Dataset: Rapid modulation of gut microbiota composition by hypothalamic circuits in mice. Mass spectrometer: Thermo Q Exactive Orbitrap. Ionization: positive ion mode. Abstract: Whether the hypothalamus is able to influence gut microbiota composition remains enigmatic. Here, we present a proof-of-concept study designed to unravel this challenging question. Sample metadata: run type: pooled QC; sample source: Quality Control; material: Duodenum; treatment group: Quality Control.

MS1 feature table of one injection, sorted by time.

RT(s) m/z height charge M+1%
812 285.068 1.1e5 - -
812 141.102 6.1e4 - -
812 99.055 4.1e4 - -
812 305.145 4.0e4 - -
812 151.087 3.0e4 - -
812 172.133 3.0e4 - -
812 122.060 2.8e4 - -
812 115.073 2.6e4 - -
812 155.075 2.6e4 - -
812 217.155 2.6e4 - -
812 100.050 2.5e4 - -
815 137.046 9.3e5 - -
815 141.113 8.8e5 - -
815 82.048 7.3e5 - -
815 138.102 3.0e5 - -
815 83.040 2.1e5 - -
815 138.058 2.1e5 - -
815 348.079 1.3e5 - -
815 110.020 8.4e4 - -
815 352.296 5.4e4 - -
815 85.076 4.6e4 - -
815 95.024 3.4e4 - -
818 387.271 2.0e5 - -
818 163.071 2.0e5 - -
818 120.048 4.8e4 - -
818 188.128 2.2e4 - -
822 297.117 1.2e5 - -
822 625.115 8.5e4 - -
822 456.318 5.4e4 - -
822 270.164 5.1e4 - -
825 114.062 1.8e5 - -
825 83.081 1.5e5 - -
825 132.066 1.5e5 - -
825 630.070 9.8e4 - -
825 608.088 9.3e4 - -
825 652.053 5.6e4 - -
825 92.059 3.0e4 - -
825 115.073 2.5e4 - -
825 106.039 2.4e4 - -
825 104.037 2.3e4 - -
828 74.060 6.4e5 - -
828 261.119 2.1e5 - -
828 520.509 1.7e5 1 36
828 283.101 1.5e5 - -
828 220.093 1.3e5 - -
828 542.068 4.4e4 - -
828 372.224 3.9e4 - -
828 124.073 3.2e4 - -
828 430.302 2.8e4 - -
831 123.055 4.9e5 - -
831 437.250 1.2e5 - -
831 183.975 6.9e4 - -
831 90.052 5.3e4 - -
831 106.068 3.0e4 - -
831 154.074 3.0e4 - -
834 324.059 5.7e4 - -
834 158.922 4.6e4 - -
834 370.051 3.5e4 - -
834 261.917 3.1e4 - -
834 123.099 2.8e4 - -
834 105.069 2.3e4 - -
838 193.082 5.2e5 - -
838 234.108 2.9e5 - -
838 256.090 1.8e5 - -
838 234.956 5.6e4 - -
838 294.129 5.0e4 - -
838 378.161 4.4e4 - -
838 345.249 3.6e4 - -
838 153.102 2.2e4 - -
841 245.186 8.7e4 - -
841 303.145 8.3e4 - -
841 145.108 2.4e4 - -
841 144.138 2.4e4 - -
841 210.935 2.3e4 - -
841 100.050 2.1e4 - -
844 141.113 8.7e5 - -
844 104.071 7.9e5 1 4
844 125.076 7.0e5 - -
844 107.967 5.7e5 - -
844 142.948 3.1e5 - -
844 72.081 2.4e5 - -
844 114.070 2.0e5 - -
844 114.063 1.8e5 - -
844 111.044 1.3e5 - -
844 75.057 1.1e5 - -
844 177.102 9.7e4 - -
844 103.087 8.3e4 - -
844 227.925 8.0e4 - -
844 175.954 7.4e4 - -
844 78.046 5.2e4 - -
844 165.925 4.5e4 - -
844 226.951 3.6e4 - -
844 114.074 3.4e4 - -
844 179.118 2.9e4 - -
844 140.107 2.6e4 - -
844 78.067 2.5e4 - -
844 135.092 2.0e4 - -
847 359.265 1.4e5 - -
847 158.964 1.3e5 - -
847 123.941 1.1e5 - -
847 164.930 6.4e4 - -
847 178.993 5.8e4 - -
847 96.057 5.6e4 - -
847 114.034 5.3e4 - -
847 460.312 5.1e4 - -
847 440.336 3.8e4 - -
847 228.128 3.4e4 - -
847 208.918 2.9e4 - -
847 243.941 2.6e4 - -
850 94.053 4.5e5 - -
850 220.093 1.6e5 - -
850 81.042 1.2e5 - -
850 379.145 8.2e4 - -
850 204.087 7.8e4 - -
850 114.055 4.5e4 - -
850 82.945 3.1e4 - -
850 251.185 2.5e4 - -
854 123.055 4.8e5 - -
854 90.977 1.7e5 - -
854 456.292 4.0e4 - -
854 115.073 2.7e4 - -
857 150.058 9.2e5 - -
857 141.113 8.4e5 - -
857 74.060 6.5e5 - -
857 136.048 3.2e5 1 7
857 121.065 1.7e5 - -
857 189.123 1.4e5 - -
857 136.076 9.4e4 - -
857 187.108 9.3e4 - -
857 80.948 8.2e4 - -
857 124.076 6.6e4 - -
857 229.154 5.7e4 - -
857 231.170 5.5e4 - -
857 215.139 5.1e4 - -
857 175.107 5.0e4 - -
857 130.123 4.9e4 - -
857 142.061 4.4e4 - -
857 105.070 4.3e4 - -
857 127.050 3.9e4 - -
857 196.097 3.8e4 - -
857 584.088 3.8e4 - -
857 161.107 3.7e4 - -
857 112.039 3.5e4 - -
857 122.060 2.8e4 - -
857 154.086 2.6e4 - -
857 330.073 2.6e4 - -
857 159.124 2.4e4 - -
857 208.949 2.1e4 - -
860 83.058 3.6e5 - -
860 60.081 1.7e5 - -
860 342.156 1.2e5 - -
860 81.025 5.2e4 - -
860 172.956 4.6e4 - -
860 684.255 4.3e4 - -
860 142.086 3.3e4 - -
860 175.116 3.2e4 - -
860 250.972 2.9e4 - -
860 141.983 2.7e4 - -
860 304.894 2.6e4 - -
863 181.988 1.6e5 - -
863 199.975 9.2e4 - -
863 241.002 4.5e4 - -
863 370.208 3.8e4 - -
863 331.233 3.7e4 - -
863 196.004 3.1e4 - -
863 282.279 3.0e4 - -
863 533.328 2.9e4 - -
863 180.022 2.8e4 - -
863 223.962 2.6e4 - -
863 136.112 2.2e4 - -
866 93.065 1.8e5 - -
866 269.160 1.7e5 - -
866 340.197 1.3e5 - -
870 287.117 3.7e5 - -
870 148.993 2.1e5 - -
870 209.946 1.2e5 - -
870 192.944 9.2e4 - -
870 121.974 3.9e4 - -
870 135.003 3.5e4 - -
870 164.008 2.6e4 - -
870 143.118 2.4e4 - -
870 165.112 2.4e4 - -
870 634.539 2.2e4 - -
873 142.939 8.0e4 - -
873 376.295 7.3e4 - -
873 142.026 6.4e4 - -
873 213.983 6.2e4 - -
873 183.965 5.2e4 - -
873 217.105 4.1e4 - -
873 181.014 3.4e4 - -
873 502.497 2.1e4 - -
873 200.996 2.1e4 - -
876 125.076 5.1e5 - -
876 104.071 5.1e5 - -
876 62.060 3.1e5 - -
876 114.063 1.7e5 - -
876 384.772 1.7e5 2 36
876 152.065 9.0e4 - -
876 326.013 5.6e4 - -
876 114.055 5.5e4 - -
876 326.182 5.1e4 - -
876 155.081 4.6e4 - -
876 152.022 4.1e4 - -
876 180.102 4.0e4 - -
876 154.097 3.9e4 - -
876 126.091 2.9e4 - -
876 607.228 2.6e4 - -
876 400.295 2.3e4 - -
876 171.076 2.1e4 - -
879 88.076 7.6e5 - -
879 79.990 6.2e5 - -
879 66.034 2.3e5 - -
879 274.042 9.3e4 - -
879 304.032 8.9e4 - -
879 359.240 8.6e4 - -
879 474.098 6.8e4 - -
879 180.086 5.1e4 - -
879 385.255 4.4e4 - -
879 179.154 3.8e4 - -
879 156.065 2.9e4 - -
879 134.106 2.7e4 - -
879 209.092 2.5e4 - -
879 95.085 2.3e4 - -
879 127.032 2.3e4 - -
879 123.092 2.2e4 - -
879 212.095 2.0e4 - -
879 64.018 2.0e4 - -
882 550.205 4.7e5 1 16
882 67.042 4.4e5 - -
882 222.029 3.0e5 - -
882 297.132 2.8e5 - -
882 185.071 2.3e5 - -
882 572.187 1.9e5 - -
882 262.050 1.8e5 - -
882 125.000 1.7e5 - -
882 278.160 1.5e5 - -
882 297.588 1.4e5 - -
882 169.061 1.2e5 - -
882 302.565 1.1e5 - -
882 469.663 1.0e5 - -
882 480.654 1.0e5 - -
882 474.266 9.9e4 - -
882 427.105 9.7e4 - -
882 394.098 9.3e4 - -
882 98.984 7.8e4 - -
882 283.998 7.5e4 - -
882 82.053 7.4e4 - -
882 166.026 6.5e4 - -
882 405.091 5.5e4 - -
882 467.063 4.5e4 - -
882 415.175 4.2e4 - -
882 389.622 4.1e4 - -
882 770.846 3.7e4 - -
882 149.071 3.0e4 - -
882 411.103 2.6e4 - -
882 91.029 2.4e4 - -
886 184.067 3.6e5 - -
886 184.063 1.8e5 - -
886 428.286 1.6e5 - -
886 184.060 6.1e4 - -
886 228.037 4.7e4 - -
886 487.098 4.2e4 - -
886 325.024 4.1e4 - -
886 140.011 3.0e4 - -
886 239.149 2.6e4 - -
886 166.097 2.1e4 - -
889 269.160 2.6e5 - -
889 214.647 8.4e4 - -
889 431.609 4.6e4 - -
889 80.033 2.9e4 - -
889 383.203 2.8e4 - -
889 308.579 2.7e4 - -
892 198.124 4.0e5 - -
892 184.141 4.7e4 - -
895 322.187 5.8e5 1 17
895 83.081 1.6e5 - -
895 331.234 1.2e5 - -
895 342.014 4.1e4 - -
895 264.014 3.1e4 - -
898 291.033 1.9e5 - -
898 374.239 1.1e5 - -
898 356.192 9.0e4 - -
898 307.006 3.0e4 - -
898 123.098 2.9e4 - -
898 509.070 2.9e4 - -
898 271.074 2.3e4 - -
898 143.118 2.1e4 - -
898 85.076 2.1e4 - -
902 326.004 1.3e5 - -
902 395.228 1.0e5 - -
902 487.087 5.5e4 - -
902 95.063 4.4e4 - -
902 465.106 2.4e4 - -
902 122.071 2.1e4 - -
905 137.046 7.5e5 - -
905 304.022 2.9e5 - -
905 114.071 1.2e5 - -
905 83.040 1.1e5 - -
905 137.983 1.0e5 - -
905 157.061 9.9e4 - -
905 252.977 8.9e4 - -
905 164.920 7.3e4 - -
905 133.028 7.2e4 - -
905 257.932 6.8e4 - -
905 262.888 6.0e4 - -
905 234.947 5.5e4 - -
905 275.973 3.5e4 - -
905 261.908 2.5e4 - -
905 68.045 2.4e4 - -
908 206.114 8.0e5 - -
908 74.060 7.8e5 - -
908 123.055 5.0e5 - -
908 197.103 4.3e5 - -
908 142.939 2.5e5 - -
908 183.965 1.5e5 - -
908 384.772 9.7e4 2 53
908 124.076 6.5e4 - -
908 118.066 3.1e4 - -
908 322.212 2.8e4 - -
908 153.102 2.3e4 - -
908 376.986 2.1e4 - -
908 160.133 2.0e4 - -
911 249.045 6.1e5 - -
911 294.181 2.1e5 - -
911 158.912 6.4e4 - -
911 251.041 5.5e4 - -
911 271.027 5.0e4 - -
911 245.038 4.8e4 - -
911 180.894 2.4e4 - -
911 357.249 2.3e4 - -
915 361.198 1.0e5 - -
915 126.034 4.0e4 - -
915 293.009 3.3e4 - -
915 345.249 3.3e4 - -
915 248.042 2.9e4 - -
915 113.107 2.2e4 - -
915 249.898 2.1e4 - -
918 288.203 6.6e5 1 11
918 114.062 1.5e5 - -
918 227.114 1.4e5 - -
918 173.128 2.7e4 - -
921 319.140 5.1e5 - -
921 240.170 2.0e5 1 15
921 114.063 1.4e5 - -
921 326.182 8.4e4 - -
921 188.139 4.3e4 - -
921 227.916 4.3e4 - -
924 226.951 2.3e4 - -
924 136.112 2.1e4 - -
928 199.143 1.3e5 - -
928 201.991 3.3e4 - -
928 140.071 2.9e4 - -
928 166.123 2.6e4 - -
928 164.107 2.3e4 - -
928 139.095 2.1e4 - -
931 292.202 7.2e5 1 18
931 211.153 1.9e5 - -
931 203.139 1.6e5 - -
931 126.066 5.3e4 - -
931 389.250 3.1e4 - -
931 148.073 2.3e4 - -
934 260.197 4.2e5 1 14
934 317.218 1.5e5 - -
934 361.244 5.1e4 - -
934 81.065 3.8e4 - -
934 240.943 2.4e4 - -
934 164.930 2.1e4 - -
937 83.081 1.2e5 - -
937 82.053 6.4e4 - -
937 226.165 2.4e4 - -
937 208.918 2.2e4 - -
941 130.159 9.5e5 - -
941 115.070 9.3e5 - -
941 137.046 8.0e5 - -
941 74.060 6.8e5 - -
941 79.990 6.2e5 - -
941 107.967 4.2e5 - -
941 62.060 2.2e5 - -
941 114.062 1.4e5 - -
941 97.040 6.1e4 - -
941 190.097 5.2e4 - -
941 114.100 4.8e4 - -
941 96.057 4.6e4 - -
941 167.048 4.3e4 - -
941 83.067 4.0e4 - -
941 170.041 3.5e4 - -
941 227.925 3.0e4 - -
941 183.975 2.8e4 - -
941 150.128 2.8e4 - -
941 167.082 2.8e4 - -
941 141.983 2.6e4 - -
941 174.112 2.3e4 - -
941 82.945 2.3e4 - -
941 226.936 2.3e4 - -
941 178.993 2.2e4 - -
944 165.051 3.7e5 - -
944 152.036 1.5e5 - -
944 90.977 1.3e5 - -
944 223.988 1.2e5 - -
944 142.948 1.1e5 - -
